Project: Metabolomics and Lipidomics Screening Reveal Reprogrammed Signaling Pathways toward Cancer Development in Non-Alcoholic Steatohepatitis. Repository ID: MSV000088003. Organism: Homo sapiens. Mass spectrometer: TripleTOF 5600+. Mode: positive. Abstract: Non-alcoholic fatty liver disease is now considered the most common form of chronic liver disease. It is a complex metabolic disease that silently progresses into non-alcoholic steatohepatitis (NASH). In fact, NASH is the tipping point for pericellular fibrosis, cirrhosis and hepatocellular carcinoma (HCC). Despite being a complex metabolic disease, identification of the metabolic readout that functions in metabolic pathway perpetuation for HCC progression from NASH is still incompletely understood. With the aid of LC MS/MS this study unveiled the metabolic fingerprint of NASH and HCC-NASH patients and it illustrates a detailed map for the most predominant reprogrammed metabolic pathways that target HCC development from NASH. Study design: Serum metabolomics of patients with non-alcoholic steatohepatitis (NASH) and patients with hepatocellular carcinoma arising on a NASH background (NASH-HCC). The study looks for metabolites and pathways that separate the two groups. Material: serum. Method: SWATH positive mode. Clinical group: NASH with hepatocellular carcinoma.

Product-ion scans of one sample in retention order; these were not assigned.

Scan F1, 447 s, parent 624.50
**high (50-100%)** 616.368	613.258	612.325	612.181	611.179	610.179	355.068
**mid (15-50%)** 622.366	622.304	617.390	615.266	614.229	613.194	610.308	608.321	605.338	601.277	455.977	356.069	341.030	281.048	221.081

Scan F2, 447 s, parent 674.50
**high (50-100%)** 666.323	652.340	459.279
**mid (15-50%)** 672.336	671.265	670.354	668.356	667.327	659.282	658.302	657.281	656.361	654.335	653.356	497.234	429.090	341.029
**low (0-15%)** 665.251	655.348	652.949	473.261	460.287

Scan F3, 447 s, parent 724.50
**high (50-100%)** 722.389	721.376	711.426	710.360	709.433	707.398	705.377	703.310	642.372	341.029	325.055
**mid (15-50%)** 717.276	715.296	709.219	708.297	705.287	704.289	701.363	701.281	624.365	473.036	450.055

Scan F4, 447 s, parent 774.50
**high (50-100%)** 767.422	766.410	765.410
**mid (15-50%)** 768.418	753.406	751.427	727.442
**low (0-15%)** 764.459	761.328	761.250	760.220	759.215	758.229	757.440	755.404	754.422	752.397	750.429	743.433	728.443	488.007	341.032

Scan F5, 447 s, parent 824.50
**high (50-100%)** 821.481	820.485	818.351	816.447	808.561	806.486	803.323
**mid (15-50%)** 817.279	813.447	812.405	811.932	809.419	808.455	807.402	805.360	804.434	801.395	753.454	636.974	542.087	341.029	325.058

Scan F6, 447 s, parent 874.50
**high (50-100%)** 860.488
**mid (15-50%)** 872.452	871.466	867.473	866.423	864.478	862.481	861.492	855.910	854.500	838.503	341.033
**low (0-15%)** 869.996	866.481	865.367	859.820	855.498	852.820	851.491	850.413	636.980	579.526

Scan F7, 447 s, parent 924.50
**high (50-100%)** 921.441	911.456	909.467	908.468	906.491	906.267	341.027
**mid (15-50%)** 921.110	918.069	917.068	915.540	914.211	912.919	912.242	909.273	907.458	906.727	905.547	903.387	891.664	488.006	112.897

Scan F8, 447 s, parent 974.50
**high (50-100%)** 971.957	971.556	963.547	950.578	341.029
**mid (15-50%)** 972.841	972.551	968.431	967.445	965.025	964.494	963.739	963.338	962.194	960.469	955.378	954.426	953.458	952.543	952.451	952.219	951.563

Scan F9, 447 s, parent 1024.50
**high (50-100%)** 1005.531	1003.542
**mid (15-50%)** 1022.683	1021.523	1020.559	1018.564	1018.047	1016.513	1013.518	1013.370	1011.441	1007.538	1006.589	1004.593	1004.528	1003.343	1003.297	1002.957	1002.534	1001.326	987.540	341.029

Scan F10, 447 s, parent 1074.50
**high (50-100%)** 1072.603	341.030
**mid (15-50%)** 1070.422	1068.376	1061.503	1058.457	1056.593	1051.529	1051.146	1049.082	967.050	704.565	487.993	325.060	112.899
**low (0-15%)** 1068.598	1066.097	1062.771	1057.418	1055.656	1050.047	596.997

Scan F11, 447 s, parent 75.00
**high (50-100%)** 59.050
**mid (15-50%)** 69.045	61.041
**low (0-15%)** 72.082	67.052	66.043	65.038	60.082	60.047	58.067	58.029	56.050	55.055	54.034	53.039	53.002	51.022	50.016

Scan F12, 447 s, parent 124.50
**high (50-100%)** 118.086	58.065
**mid (15-50%)** 77.039	73.064	59.072	59.050
**low (0-15%)** 121.091	121.028	119.090	115.048	114.088	106.068	105.033	93.063	91.055	84.046	72.079	70.065	69.068	65.038	55.055	51.023

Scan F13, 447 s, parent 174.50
**high (50-100%)** 105.034
**mid (15-50%)** 149.024	77.039
**low (0-15%)** 170.098	169.077	163.040	162.113	161.073	158.095	138.066	135.108	135.044	121.084	120.081	115.054	107.051	106.039	91.055	73.065	59.051	55.054	53.039

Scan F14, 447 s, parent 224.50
**high (50-100%)** 149.022	130.048
**mid (15-50%)** 220.178	219.168	207.116	205.157	188.069	187.095	177.054	173.084	165.054	159.063	147.072	146.061	137.097	129.070	128.060	118.064	117.062	93.068	91.053	85.027

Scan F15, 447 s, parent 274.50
**high (50-100%)** 130.050
**mid (15-50%)** 265.117	149.023	91.054	84.044
**low (0-15%)** 270.076	266.128	263.134	257.101	248.094	247.107	219.113	205.086	150.026	147.076	136.075	131.051	129.067	123.049	101.071	85.030	83.060

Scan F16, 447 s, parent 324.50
**high (50-100%)** 303.073
**mid (15-50%)** 309.079	306.122	304.076	288.110	265.120
**low (0-15%)** 322.218	321.123	319.124	318.184	317.118	307.126	305.074	301.142	290.182	268.107	266.125	188.070	136.076	133.085	130.049	59.061

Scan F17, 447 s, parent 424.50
**high (50-100%)** 409.185
**mid (15-50%)** 421.171	416.216	411.208	410.191	407.188	402.234	399.188	385.208	384.081	353.182	103.038
**low (0-15%)** 419.760	417.219	412.220	406.064	386.207	235.118	227.049	201.045	133.086	89.058

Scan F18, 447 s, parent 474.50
**high (50-100%)** 455.247
**mid (15-50%)** 472.273	456.251
**low (0-15%)** 469.214	459.291	459.121	457.251	453.176	445.117	429.083	422.031	369.122	367.198	341.017	305.157	287.099	261.131	177.110	155.068	133.084	111.042	89.058

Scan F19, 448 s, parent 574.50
**high (50-100%)** 555.053	396.044	324.060	167.028
**mid (15-50%)** 561.310	557.050	556.358	556.051	553.230	398.042	397.050	390.009	374.037	368.052	325.059	287.102	277.032	244.065	241.038	211.029	156.024	140.019

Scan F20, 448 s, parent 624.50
**high (50-100%)** 616.371	613.252	612.314	611.184	610.187	355.069
**mid (15-50%)** 622.356	620.321	614.311	613.315	613.185	612.190	610.304	608.329	606.349	605.337	602.280	601.271	455.983	356.071	341.027	281.050

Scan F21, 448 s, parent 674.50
**high (50-100%)** 652.339
**mid (15-50%)** 672.327	671.289	670.324	668.331	667.310	666.309	659.274	658.277	657.277	655.356	654.337	653.344	459.274	341.023
**low (0-15%)** 670.385	669.349	662.331	661.296	652.934	497.227	472.039

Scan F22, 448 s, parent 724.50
**high (50-100%)** 709.420
**mid (15-50%)** 722.378	721.390	719.315	710.423	707.402	705.392	705.306	704.295	703.301	702.335	701.342	701.273	697.934	697.422	685.428	683.406	652.957	642.389	450.047	406.068	341.029

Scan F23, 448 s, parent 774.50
**high (50-100%)** 767.428	766.409	765.401
**mid (15-50%)** 769.425	768.426	753.394	750.414
**low (0-15%)** 764.397	763.438	760.217	758.471	758.231	757.431	755.411	754.394	753.323	752.387	751.428	727.445	488.005	341.027	325.055

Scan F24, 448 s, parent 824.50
**high (50-100%)** 821.511	812.417	808.472	341.032
**mid (15-50%)** 819.297	818.489	818.433	818.271	817.847	817.426	814.450	814.369	813.394	807.443	805.371	804.386	803.945	803.588	803.317	801.328	754.404	551.513

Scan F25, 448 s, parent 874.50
**high (50-100%)** 861.498	860.485	854.509
**mid (15-50%)** 867.436	866.471	864.489	862.484	857.476	855.493	839.515	838.519	837.480	341.031
**low (0-15%)** 871.303	868.500	866.779	856.457	856.288	853.831	836.488	579.542	325.053

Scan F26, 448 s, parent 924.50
**high (50-100%)** 922.972	922.496	920.554	911.478	910.469	909.495	909.370	908.779	908.478	907.460	907.271	906.474	905.518	902.507	901.500	860.486	341.027	325.056
**mid (15-50%)** 922.006	917.334	908.936	687.066

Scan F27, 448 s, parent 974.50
**high (50-100%)** 972.568	971.542
**mid (15-50%)** 968.812	963.554	961.555	959.536	955.221	954.549	953.461	953.070	951.601	341.031
**low (0-15%)** 972.854	969.595	969.419	967.661	965.602	964.542	962.503	954.972	952.497	325.054

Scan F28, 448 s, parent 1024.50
**high (50-100%)** 1022.541	1006.525	1005.562	1004.543	1003.554
**mid (15-50%)** 1021.840	1020.545	1019.551	1019.505	1018.466	1017.529	1013.501	1012.931	1012.546	1011.370	1010.554	1008.775	1007.703	1003.021	1002.561	1001.526	341.037

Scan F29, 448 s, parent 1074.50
**high (50-100%)** 1072.646	1068.243	1067.117	1063.430	1062.590	1061.669	1061.616	1058.992	1058.288	1058.005	1054.336	1053.689	1051.527	341.033
**mid (15-50%)** 1070.594	1069.906	1067.953	1065.686	1064.342	1058.614	1054.620	1052.512

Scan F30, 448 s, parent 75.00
**high (50-100%)** 59.049
**mid (15-50%)** 69.043	61.036	60.046	53.000
**low (0-15%)** 73.064	72.079	72.042	70.064	68.048	65.038	58.994	58.066	56.049	55.054	55.007	53.037	51.024

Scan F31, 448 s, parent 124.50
**high (50-100%)** 118.085	58.064
**mid (15-50%)** 77.037	59.072	59.048
**low (0-15%)** 122.092	121.030	119.089	114.087	114.065	108.073	105.030	93.056	91.053	84.043	73.063	72.080	70.064	65.037	56.048	55.052	51.022

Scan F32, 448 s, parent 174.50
**high (50-100%)** 105.031
**mid (15-50%)** 106.034	77.037
**low (0-15%)** 170.096	163.119	163.038	162.109	161.069	158.095	149.020	138.065	135.042	133.062	120.081	110.070	105.068	103.039	84.078	73.063	67.053	59.049	53.037

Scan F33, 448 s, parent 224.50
**high (50-100%)** 205.159	149.021	130.049	91.053	85.028
**mid (15-50%)** 220.176	219.169	188.070	181.091	165.055	159.066	147.064	146.056	145.102	143.078	129.067	93.070	84.044	79.053	77.037	69.069	59.051

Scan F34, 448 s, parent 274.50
**high (50-100%)** 149.023	130.050
**mid (15-50%)** 265.119	136.075	91.054	84.044
**low (0-15%)** 270.279	270.073	266.127	248.095	247.108	219.113	205.088	150.026	148.080	147.076	133.092	131.052	129.066	121.027	85.029	83.061

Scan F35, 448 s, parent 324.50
**high (50-100%)** 303.077
**mid (15-50%)** 309.084	306.131	304.081	265.118
**low (0-15%)** 322.211	321.133	319.123	318.196	317.113	308.096	305.150	305.075	304.202	301.146	289.114	288.116	268.112	205.099	202.091	130.051	59.059

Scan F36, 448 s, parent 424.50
**high (50-100%)** 409.184
**mid (15-50%)** 421.169	416.211	411.211	410.186	407.189	399.186	385.208	201.042	103.039
**low (0-15%)** 402.232	400.188	384.080	363.161	353.183	227.048	152.015	147.064	133.084	131.068	126.011	89.060

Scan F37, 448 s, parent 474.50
**high (50-100%)** 455.249
**mid (15-50%)** 472.273	456.255
**low (0-15%)** 469.222	466.026	459.294	459.123	457.255	453.179	445.120	429.086	422.032	411.221	367.198	349.184	341.020	305.161	261.133	195.122	155.070	133.084	89.058

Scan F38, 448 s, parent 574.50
**high (50-100%)** 555.054	396.043
**mid (15-50%)** 561.310	557.052	556.058	397.043	374.032	368.043	324.058	287.098	277.034	167.025
**low (0-15%)** 569.220	557.261	556.343	555.230	553.228	398.036	390.008	325.057	241.038	156.020

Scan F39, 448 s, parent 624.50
**high (50-100%)** 613.284	612.313	611.186	610.183
**mid (15-50%)** 622.318	619.313	617.370	616.363	615.257	614.310	613.184	612.176	610.332	609.324	608.324	606.304	605.330	601.278	574.367	455.979	355.069	341.026

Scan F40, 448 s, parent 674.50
**high (50-100%)** 671.282	668.365	666.318	657.283	654.330	653.357	652.333	459.280
**mid (15-50%)** 672.329	670.374	669.338	660.289	659.279	658.364	658.292	656.357	511.216	497.232	473.265	429.091	341.021	133.085

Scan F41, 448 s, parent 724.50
**high (50-100%)** 722.385	709.435	708.417	707.406
**mid (15-50%)** 721.403	718.332	717.273	715.264	713.320	713.218	712.380	711.406	710.451	710.346	705.373	703.326	702.307	701.285	698.451	450.058	341.031	325.065

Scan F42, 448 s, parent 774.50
**high (50-100%)** 767.430	765.410
**mid (15-50%)** 768.435	766.408	753.405	750.427
**low (0-15%)** 771.322	769.415	763.363	763.308	760.343	758.221	757.441	757.337	755.467	754.427	751.390	743.429	728.447	727.438	488.012	341.026

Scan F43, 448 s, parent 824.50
**high (50-100%)** 821.518	820.457	820.413	817.387	813.374	812.370	811.430	809.494	808.478	794.485	637.007	341.031	325.059
**mid (15-50%)** 821.170	817.494	816.458	809.341	804.451	803.926	792.424	790.551	490.021

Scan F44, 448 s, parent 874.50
**high (50-100%)** 860.481
**mid (15-50%)** 867.378	864.473	862.490	861.496	854.502	851.431	839.518	838.515	341.029
**low (0-15%)** 870.429	869.363	866.524	856.962	856.521	855.500	855.121	850.479	836.491	834.485	599.006	325.057

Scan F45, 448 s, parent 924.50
**high (50-100%)** 910.461	909.518	908.501	906.486
**mid (15-50%)** 922.017	921.784	920.352	919.967	919.487	919.378	915.133	913.946	913.382	912.025	908.353	907.513	907.284	905.535	902.445	902.162	466.010	341.030

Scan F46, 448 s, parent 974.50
**high (50-100%)** 972.560	971.568	962.518
**mid (15-50%)** 972.880	971.975	970.448	968.533	965.273	964.773	964.529	963.534	963.448	961.547	961.484	959.557	958.466	957.881	957.313	955.445	949.573	815.994	341.037

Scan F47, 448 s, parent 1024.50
**high (50-100%)** 1021.541	1019.349	1010.547	1006.889	1006.564	1004.550	1003.553	1002.588	341.033
**mid (15-50%)** 1021.298	1019.596	1017.573	1016.358	1008.523	1008.248	1007.543	1005.585	1005.484	1003.503	1002.910	1001.602	1001.513

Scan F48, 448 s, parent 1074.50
**high (50-100%)** 1071.987	1071.773	1071.519	1068.968	1058.646	1057.619	1055.021	1052.571	342.037	341.029
**mid (15-50%)** 1070.634	1070.502	1069.739	1068.019	1067.622	1066.610	1059.652	1059.000	1058.586	1056.380	343.034	325.064

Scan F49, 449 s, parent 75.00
**high (50-100%)** 59.050
**mid (15-50%)** 69.043	61.038	53.001
**low (0-15%)** 72.079	72.044	70.063	70.033	67.053	65.038	60.080	60.063	60.046	58.063	56.051	55.053	54.002	53.039	51.020

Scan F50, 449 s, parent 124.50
**high (50-100%)** 118.087
**mid (15-50%)** 77.039	73.065	65.039	59.073	59.049	58.065
**low (0-15%)** 121.082	121.030	119.088	116.070	114.093	105.034	91.057	84.046	74.066	72.082	70.066	55.056	53.040	51.023	50.017

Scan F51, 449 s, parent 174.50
**high (50-100%)** 105.032
**mid (15-50%)** 138.062	77.037
**low (0-15%)** 171.091	169.083	168.066	163.039	162.112	157.094	156.043	149.022	135.105	135.042	130.082	120.078	115.053	106.035	103.044	91.052	70.064	59.049	53.038

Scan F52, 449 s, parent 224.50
**high (50-100%)** 205.159	149.023	130.050
**mid (15-50%)** 220.180	203.142	202.049	189.068	188.071	187.099	181.097	165.054	161.095	160.075	159.064	147.077	146.061	129.068	118.063	93.069	91.052	85.028	84.044

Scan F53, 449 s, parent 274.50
**high (50-100%)** 149.024	130.051
**mid (15-50%)** 265.120	136.076	91.055	84.045
**low (0-15%)** 270.074	267.129	266.130	248.095	247.109	220.096	219.115	205.086	169.061	151.045	150.028	147.078	131.054	129.067	121.026	85.029

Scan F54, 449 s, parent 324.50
**high (50-100%)** 303.077
**mid (15-50%)** 305.072	304.078	288.118	265.121
**low (0-15%)** 322.211	319.132	318.188	317.115	314.123	311.136	309.088	306.129	303.141	301.143	297.157	289.117	268.112	197.929	189.077	188.073	130.052

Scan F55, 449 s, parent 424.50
**high (50-100%)** 409.182
**mid (15-50%)** 421.165	416.210	411.204	410.184	407.185	402.233	399.186	385.207	384.079	103.038
**low (0-15%)** 418.255	417.213	406.060	386.209	353.181	323.168	235.115	227.048	201.043	147.063	133.085

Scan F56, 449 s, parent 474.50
**high (50-100%)** 455.250
**mid (15-50%)** 472.276	456.255	341.021
**low (0-15%)** 472.044	469.228	459.297	459.126	457.252	453.177	445.124	429.087	422.038	342.024	305.161	261.140	221.083	177.114	155.070	147.068	133.087	89.061

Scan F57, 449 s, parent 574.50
**high (50-100%)** 555.053	396.043	324.059
**mid (15-50%)** 561.307	557.045	556.358	556.052	553.234	397.044	374.034	287.098	277.028	167.027	156.024
**low (0-15%)** 572.337	568.308	440.007	398.039	390.010	368.055	325.058	241.038

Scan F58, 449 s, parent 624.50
**high (50-100%)** 622.351	613.249	612.314	611.185	610.181	608.316
**mid (15-50%)** 619.324	618.385	617.369	616.366	615.255	614.323	613.304	612.176	611.255	606.303	605.333	601.264	586.354	455.976	355.068	341.027

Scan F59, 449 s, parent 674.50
**high (50-100%)** 657.289	654.340	652.341
**mid (15-50%)** 672.338	671.297	670.373	669.339	668.352	666.321	659.295	656.349	655.342	653.350	651.866	503.304	497.242	459.280	429.098	341.025
**low (0-15%)** 671.241	670.323	655.292

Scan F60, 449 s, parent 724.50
**high (50-100%)** 721.396	715.307	712.378	711.443	709.421	708.417	707.421	705.402	703.309	642.393	472.040
**mid (15-50%)** 722.412	717.278	714.327	710.407	708.315	704.363	701.319	697.415	685.444	341.036	325.055

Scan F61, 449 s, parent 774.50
**high (50-100%)** 767.430	765.407
**mid (15-50%)** 769.420	768.423	766.406	754.399	753.388	751.427	750.415
**low (0-15%)** 771.297	763.450	763.390	758.443	758.234	757.448	756.431	755.399	753.457	743.431	727.440	341.025	325.057

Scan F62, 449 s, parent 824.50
**high (50-100%)** 822.424	821.503	817.456	816.463	812.433	810.497	808.492	806.487	804.364	803.935	767.418	341.029
**mid (15-50%)** 820.352	814.457	811.432	809.399	807.388	806.281	804.424	803.418	803.372	342.028

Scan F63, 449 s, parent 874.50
**high (50-100%)** 861.494	860.483
**mid (15-50%)** 867.370	862.503	857.403	855.515	854.505	839.505	838.521
**low (0-15%)** 874.505	871.452	870.377	866.411	865.322	863.343	858.436	856.507	852.384	851.794	851.434	851.336	341.024
